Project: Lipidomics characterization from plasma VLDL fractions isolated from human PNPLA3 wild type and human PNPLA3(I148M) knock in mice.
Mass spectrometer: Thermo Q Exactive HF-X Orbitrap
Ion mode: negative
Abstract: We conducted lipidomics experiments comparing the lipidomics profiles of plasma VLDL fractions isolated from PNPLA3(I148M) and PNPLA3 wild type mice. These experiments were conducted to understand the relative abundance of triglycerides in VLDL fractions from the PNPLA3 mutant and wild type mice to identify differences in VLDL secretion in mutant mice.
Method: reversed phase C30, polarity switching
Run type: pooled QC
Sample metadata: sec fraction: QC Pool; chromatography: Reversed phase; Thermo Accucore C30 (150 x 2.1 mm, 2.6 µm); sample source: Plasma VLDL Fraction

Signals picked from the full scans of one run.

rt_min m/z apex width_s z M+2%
13.23 503.907 9.1e4 11 - -
13.23 787.577 1.6e5 11 - -
13.23 568.893 1.5e5 13 - -
13.23 369.103 1.4e5 14 - -
13.23 586.838 1.3e5 10 - -
13.23 583.530 1.2e5 10 1 -
13.23 794.634 1.0e5 9 - -
13.24 455.411 1.3e5 15 - -
13.24 457.167 1.1e5 13 - -
13.24 790.563 1.1e5 10 - -
13.24 267.068 1.1e5 14 - -
13.24 282.943 1.0e5 20 - -
13.25 830.584 3.2e5 9 - -
13.26 427.156 9.0e4 11 - -
13.27 896.565 9.1e4 11 - -
13.27 359.108 2.0e5 16 - -
13.27 249.010 1.6e5 11 - -
13.27 836.582 1.6e5 10 1 -
13.28 852.577 2.9e5 12 1 -
13.28 300.082 9.5e4 7 - -
13.28 249.002 3.1e5 14 - -
13.28 618.870 2.1e5 55 - -
13.29 862.598 1.1e5 12 1 -
13.29 294.982 3.5e5 597 - -
13.29 747.518 3.4e5 7 1 -
13.30 248.953 4.1e5 5 - -
13.30 357.064 1.4e5 5 - -
13.31 247.794 1.0e5 22 - -
13.34 772.530 1.4e5 6 1 -
13.36 854.592 2.5e5 13 1 -
13.38 811.571 9.6e4 10 - -
13.38 1106.270 9.0e4 5 - -
13.38 1091.243 2.6e5 6 1 -
13.38 249.172 1.0e5 9 - -
13.38 280.899 9.6e4 24 - -
13.39 240.059 2.7e5 6 - -
13.39 248.730 2.6e5 2 - -
13.39 241.056 2.2e5 5 - -
13.39 285.066 1.2e5 5 - -
13.39 249.219 9.9e4 6 - -
13.39 1089.244 1.9e5 6 - -
13.40 1093.242 1.3e5 6 - -
13.41 249.964 2.4e5 21 - -
13.41 862.555 2.2e5 5 1 -
13.41 224.027 2.1e5 5 - -
13.41 248.937 1.8e5 4 - -
13.41 225.025 1.6e5 5 - -
13.41 1090.244 1.8e5 6 - -
13.41 810.567 1.8e5 11 - -
13.41 816.577 1.5e5 10 - -
13.41 297.048 1.5e5 6 - -
13.41 1118.262 1.0e5 5 - -
13.42 242.176 1.0e5 71 - -
13.42 249.010 1.5e5 7 - -
13.48 225.077 9.3e4 15 - -
13.49 249.002 3.3e5 9 - -
13.49 840.578 2.9e5 8 1 -
13.51 711.559 2.4e5 7 1 -
13.51 777.541 1.4e5 3 - -
13.52 859.589 1.7e5 38 - -
13.53 708.547 1.4e5 7 - -
13.53 860.591 1.1e5 19 - -
13.55 361.082 2.5e5 40 - -
13.56 249.172 1.4e5 5 - -
13.56 248.826 1.1e5 24 - -
13.57 249.051 3.1e5 4 - -
13.57 248.730 2.1e5 2 - -
13.57 616.880 1.4e5 19 - -
13.58 249.010 1.6e5 7 - -
13.58 249.964 1.5e5 2 - -
13.58 346.872 9.1e4 4 - -
13.60 749.533 1.5e5 6 - -
13.61 200.858 9.1e4 7 - -
13.61 249.964 1.3e5 1 - -
13.61 214.909 9.8e4 31 - -
13.62 748.530 3.1e5 7 - -
13.62 364.894 1.3e5 26 - -
13.62 666.855 1.6e5 31 1 -
13.62 630.897 1.5e5 37 - -
13.62 248.941 3.6e5 58 - -
13.62 248.776 1.2e5 5 - -
13.62 249.117 1.1e5 31 - -
13.62 838.948 9.7e4 19 - -
13.63 652.837 1.3e5 21 - -
13.63 229.905 2.7e5 33 - -
13.64 249.963 1.4e5 5 - -
13.65 244.901 9.2e4 10 - -
13.65 213.910 3.0e5 40 - -
13.65 226.911 1.4e5 16 - -
13.67 249.010 1.2e5 2 - -
13.67 249.172 1.0e5 9 - -
13.67 702.812 9.6e4 14 - -
13.67 249.120 9.0e4 7 - -
13.68 668.851 1.6e5 25 - -
13.68 249.440 9.2e4 21 - -
13.68 288.936 9.0e4 7 - -
13.68 632.893 1.5e5 35 - -
13.71 348.870 1.3e5 2 - -
13.71 839.602 1.2e5 10 - -
13.71 258.901 1.1e5 28 - -
13.71 650.842 9.7e4 26 - -
13.71 238.008 9.3e4 3 - -
13.71 225.076 9.8e4 17 - -
13.72 812.583 3.0e5 9 1 -
13.72 838.599 2.4e5 11 - -
13.72 248.730 2.1e5 8 - -
13.72 249.964 1.4e5 9 - -
13.73 722.515 3.7e5 7 1 13
13.73 355.159 1.5e5 24 - -
13.73 843.594 2.1e5 41 - -
13.73 634.889 1.2e5 18 - -
13.75 452.923 1.1e5 20 - -
13.75 446.906 9.3e4 15 - -
13.76 249.214 1.8e5 4 - -
13.76 250.161 9.3e4 11 - -
13.77 389.078 1.0e5 10 - -
13.77 844.596 1.4e5 34 1 -
13.78 384.949 9.6e4 43 - -
13.78 296.982 2.3e5 41 - -
13.79 757.648 1.9e5 15 - -
13.79 210.916 1.8e5 34 - -
13.80 249.010 1.6e5 4 - -
13.81 248.945 3.4e5 18 - -
13.82 304.914 9.9e4 30 - -
13.83 887.567 3.2e5 6 1 19
13.83 249.964 1.3e5 3 - -
13.83 758.651 1.3e5 9 - -
13.83 825.634 1.0e5 7 - -
13.85 249.172 1.8e5 2 - -
13.85 248.778 1.0e5 2 - -
13.86 248.772 9.0e4 2 - -
13.86 664.573 1.5e5 14 - -
13.86 288.140 1.2e5 51 - -
13.86 871.625 1.0e5 12 1 -
13.87 664.858 1.2e5 35 - -
13.88 316.969 9.3e4 7 - -
13.89 663.569 3.2e5 17 - -
13.89 207.931 1.3e5 57 - -
13.89 216.981 9.4e4 7 - -
13.89 904.609 9.3e4 4 1 -
13.91 248.778 1.0e5 2 - -
13.92 249.173 1.6e5 2 - -
13.93 248.997 3.4e5 60 - -
13.94 249.119 9.4e4 4 - -
13.94 946.581 2.4e5 9 - -
13.95 249.964 1.8e5 6 - -
13.97 788.582 1.3e5 11 - -
13.97 248.932 1.0e5 8 - -
13.98 248.941 3.4e5 20 - -
13.98 249.010 1.5e5 6 - -
13.98 249.172 9.3e4 2 - -
13.99 947.584 1.4e5 7 - -
14.01 775.599 2.8e5 10 - -
14.01 698.515 9.0e4 7 - -
14.01 248.730 2.0e5 4 - -
14.01 248.937 1.4e5 8 - -
14.02 317.097 9.6e4 13 - -
14.02 776.602 1.5e5 8 - -
14.05 854.593 1.6e5 10 - -
14.05 724.530 1.0e5 6 - -
14.06 507.208 1.2e5 15 - -
14.06 610.843 9.5e4 27 - -
14.07 225.077 1.1e5 7 - -
14.07 249.440 9.6e4 6 - -
14.07 249.172 1.4e5 4 - -
14.08 814.601 1.3e5 20 - -
14.08 550.945 1.1e5 10 - -
14.09 355.087 9.9e4 26 - -
14.10 807.587 3.1e5 9 - -
14.10 873.568 3.0e5 11 - -
14.11 941.555 1.0e5 9 - -
14.11 201.144 1.1e5 12 - -
14.12 359.108 1.6e5 28 - -
14.12 744.556 1.3e5 3 - -
14.13 887.589 1.2e5 7 - -
14.13 794.549 9.1e4 8 - -
14.14 316.096 2.4e5 29 - -
14.14 874.570 1.0e5 8 - -
14.14 455.152 9.9e4 12 - -
14.14 386.130 9.0e4 22 - -
14.14 369.103 1.3e5 11 - -
14.15 248.949 2.8e5 47 - -
14.17 940.553 1.6e5 10 - -
14.19 249.010 1.3e5 4 - -
14.20 299.919 9.6e4 13 - -
14.20 249.440 1.0e5 4 - -
14.21 249.172 1.2e5 1 - -
14.21 832.600 1.2e5 12 - -
14.22 248.830 1.2e5 32 - -
14.23 827.631 1.1e5 5 - -
14.24 225.074 9.3e4 4 - -
14.24 249.120 1.0e5 26 - -
14.29 249.172 9.3e4 2 - -
14.29 389.078 9.3e4 8 - -
14.30 367.135 1.3e5 12 - -
14.31 584.906 2.2e5 33 - -
14.31 248.827 1.0e5 13 - -
14.32 411.385 9.5e4 21 - -
14.33 249.010 1.4e5 6 - -
14.35 249.220 9.4e4 3 - -
14.36 924.588 9.9e4 9 - -
14.38 213.648 1.1e5 9 - -
14.38 937.606 1.1e5 5 1 -
14.38 471.943 9.5e4 13 - -
14.38 968.572 9.5e4 10 1 -
14.38 984.553 9.0e4 7 1 -
14.38 990.568 1.7e5 9 1 -
14.38 887.568 1.3e5 5 - -
14.38 225.078 1.0e5 25 - -
14.39 801.614 9.4e4 8 - -
14.42 315.076 1.4e5 7 - -
14.42 285.066 1.2e5 6 - -
14.43 240.059 2.4e5 5 1 -
14.43 1164.265 1.5e5 5 - -
14.43 770.962 1.3e5 9 - -
14.43 359.085 9.5e4 5 - -
14.44 690.956 9.3e4 36 - -
14.44 314.079 2.2e5 5 - -
14.44 1165.262 1.9e5 6 1 78
14.44 484.955 1.6e5 16 - -
14.44 249.220 9.4e4 2 - -
14.45 241.056 2.2e5 6 - -
14.45 297.048 1.8e5 5 - -
14.45 225.025 1.6e5 5 - -
14.45 248.730 2.4e5 5 - -
14.45 224.027 2.0e5 5 - -
14.46 881.612 1.3e5 10 1 -
14.46 1143.851 1.1e5 8 - -
14.47 1163.264 1.4e5 6 - -
14.47 427.972 9.5e4 24 - -
14.49 1017.839 1.6e5 8 1 -
14.49 1044.858 1.1e5 7 - -
14.51 1095.855 3.5e5 8 1 26
14.51 249.964 2.8e5 23 - -
14.51 1141.845 2.4e5 7 1 -
14.51 581.528 9.0e4 11 - -
14.52 1019.840 9.0e4 6 - -
14.53 1008.903 2.6e5 7 1 -
14.54 249.010 1.6e5 4 - -
14.55 1007.899 3.4e5 8 - -
14.56 225.075 1.1e5 10 - -
14.56 513.452 9.1e4 25 - -
14.57 966.568 2.2e5 9 - -
14.57 343.124 1.7e5 13 - -
14.57 317.097 1.2e5 13 - -
14.57 443.151 1.2e5 11 - -
14.57 455.152 1.1e5 7 - -
14.57 398.887 1.0e5 17 - -
14.57 414.125 9.4e4 21 - -
14.58 540.858 1.7e5 22 - -
14.58 820.565 1.2e5 8 - -
14.58 507.208 1.1e5 16 - -
14.58 550.880 1.7e5 15 - -
14.58 900.587 1.4e5 8 - -
14.58 500.907 1.2e5 22 - -
14.58 249.220 1.0e5 3 - -
14.59 396.891 2.8e5 17 - -
14.59 500.439 1.4e5 2 - -
14.59 207.648 1.4e5 10 - -
14.59 482.958 1.4e5 28 - -
14.59 1034.555 1.2e5 7 - -
14.59 466.945 1.1e5 22 - -
14.59 287.099 9.7e4 30 - -
14.59 490.859 9.4e4 8 - -
14.59 555.499 2.2e5 15 - -
14.59 554.874 1.8e5 23 - -
14.59 330.112 1.6e5 12 - -
14.59 794.952 1.4e5 31 - -
14.59 772.959 1.0e5 11 - -
14.60 528.470 1.3e5 13 - -
14.61 899.584 3.6e5 9 - -
14.61 372.114 1.8e5 15 - -
14.61 299.098 1.6e5 16 - -
14.61 358.086 1.2e5 29 - -
14.61 456.898 1.0e5 24 - -
14.61 413.091 9.8e4 11 - -
14.61 225.073 9.6e4 11 - -
14.61 492.856 9.2e4 25 - -
14.63 371.119 3.2e5 14 - -
14.63 813.599 1.9e5 13 1 -
14.63 367.135 1.3e5 10 - -
14.63 967.572 1.2e5 11 - -
14.63 369.103 1.2e5 12 - -
14.63 944.572 1.0e5 8 - -
14.63 642.808 9.2e4 8 - -
14.63 536.864 1.7e5 26 - -
14.63 472.936 1.1e5 12 - -
14.63 913.605 1.0e5 9 - -
14.63 960.551 9.4e4 4 - -
14.64 770.570 1.4e5 7 - -
14.64 267.068 9.5e4 27 - -
14.65 357.064 1.6e5 12 - -
14.65 299.919 1.1e5 6 - -
14.65 486.952 9.2e4 21 - -
14.65 793.630 9.1e4 11 - -
14.65 583.530 1.1e5 25 1 -
14.65 225.080 9.2e4 6 - -
14.66 342.053 1.1e5 15 - -
14.66 247.794 1.1e5 58 - -
14.67 251.092 1.4e5 19 - -
14.67 355.087 1.2e5 9 - -
14.67 249.440 1.1e5 5 - -
14.68 287.069 1.0e5 4 - -
14.71 248.953 3.9e5 3 - -
14.72 262.990 9.1e4 7 - -
14.72 238.008 9.0e4 26 - -
14.76 248.937 1.7e5 6 - -
14.76 616.879 1.2e5 10 - -
14.78 210.916 1.3e5 39 - -
14.78 249.171 1.3e5 4 - -
14.79 249.213 1.7e5 7 - -
14.80 248.730 2.1e5 5 - -
14.81 249.002 3.1e5 4 - -
14.81 249.010 1.5e5 3 - -
14.82 249.120 9.0e4 6 - -
14.83 389.078 1.0e5 35 - -
14.84 222.000 1.0e5 2 - -
14.87 249.964 1.6e5 6 - -
14.87 232.932 9.9e4 11 - -
14.88 248.777 9.1e4 3 - -
14.89 249.173 1.1e5 2 - -
14.94 249.014 1.0e5 4 - -
14.96 248.937 1.5e5 3 - -
14.96 249.440 9.6e4 4 - -
14.96 248.827 1.1e5 60 - -
14.97 652.837 1.2e5 9 - -
14.98 818.593 1.4e5 8 1 -
14.98 249.023 1.5e5 12 - -
14.98 668.850 1.1e5 8 - -
14.99 364.894 1.0e5 18 - -
15.00 634.889 1.1e5 18 - -
15.01 248.945 3.4e5 5 - -
15.01 222.000 1.1e5 4 - -
15.02 880.609 1.2e5 8 1 -
15.02 772.959 1.0e5 7 - -
15.03 924.597 1.1e5 7 1 -
15.04 275.034 9.4e4 22 - -
15.08 632.893 1.4e5 27 - -
15.08 248.936 1.3e5 3 - -
15.08 249.010 1.5e5 5 - -
15.12 229.905 2.1e5 43 - -
15.13 226.911 1.2e5 11 - -
15.15 248.730 2.4e5 3 - -
15.15 249.213 1.9e5 4 - -
15.16 248.936 1.3e5 4 - -
15.17 666.854 1.4e5 15 - -
15.17 225.075 1.0e5 8 - -
15.22 248.895 1.5e5 4 - -
15.23 248.778 1.4e5 2 - -
15.24 248.949 2.1e5 4 - -
15.24 249.172 1.8e5 4 - -
15.25 790.598 1.7e5 14 - -
15.25 248.772 1.2e5 3 - -
15.26 296.982 2.4e5 64 - -
15.26 868.608 1.9e5 9 1 -
15.28 248.730 2.2e5 2 - -
15.29 248.777 9.4e4 4 - -
15.32 225.076 9.0e4 8 - -
15.35 248.945 2.8e5 9 - -
15.36 240.059 1.1e5 6 - -
15.38 241.056 1.1e5 6 - -
15.38 249.964 2.4e5 30 - -
15.39 297.048 1.2e5 5 - -
15.39 224.027 1.1e5 5 - -
15.40 288.935 9.5e4 179 - -
15.41 248.830 1.2e5 34 - -
15.48 664.858 1.2e5 6 - -
15.49 248.936 1.4e5 2 - -
15.50 844.608 3.3e5 12 - -
15.51 845.611 1.5e5 11 - -
15.52 249.010 1.5e5 1 - -
15.52 248.949 2.7e5 19 - -
15.55 840.615 1.2e5 11 - -
15.57 249.117 9.2e4 18 - -
15.58 248.777 9.2e4 2 - -
15.61 214.909 9.4e4 5 - -
15.62 249.002 3.5e5 28 - -
15.66 829.646 3.5e5 8 1 18
15.67 249.014 1.5e5 2 - -
15.67 355.159 1.1e5 19 - -
15.68 248.776 1.3e5 4 - -
15.70 249.174 1.3e5 4 - -
15.72 222.000 1.2e5 3 - -
15.73 249.120 9.3e4 10 - -
15.73 806.593 2.3e5 12 - -
15.74 726.546 1.3e5 6 1 -
15.74 630.896 1.1e5 17 - -
15.74 471.943 1.1e5 23 - -
15.75 249.010 1.6e5 12 - -
15.75 807.597 1.2e5 9 - -
15.77 304.914 1.1e5 107 - -
15.78 753.565 2.1e5 6 1 -
15.78 803.630 2.2e5 8 1 -
15.79 685.590 1.3e5 10 1 -
15.79 364.894 9.3e4 4 - -
15.79 250.161 9.8e4 10 - -
15.81 249.119 9.8e4 13 - -
15.81 900.596 1.1e5 11 - -
15.86 834.615 2.6e5 10 - -
15.86 756.946 9.5e4 8 - -
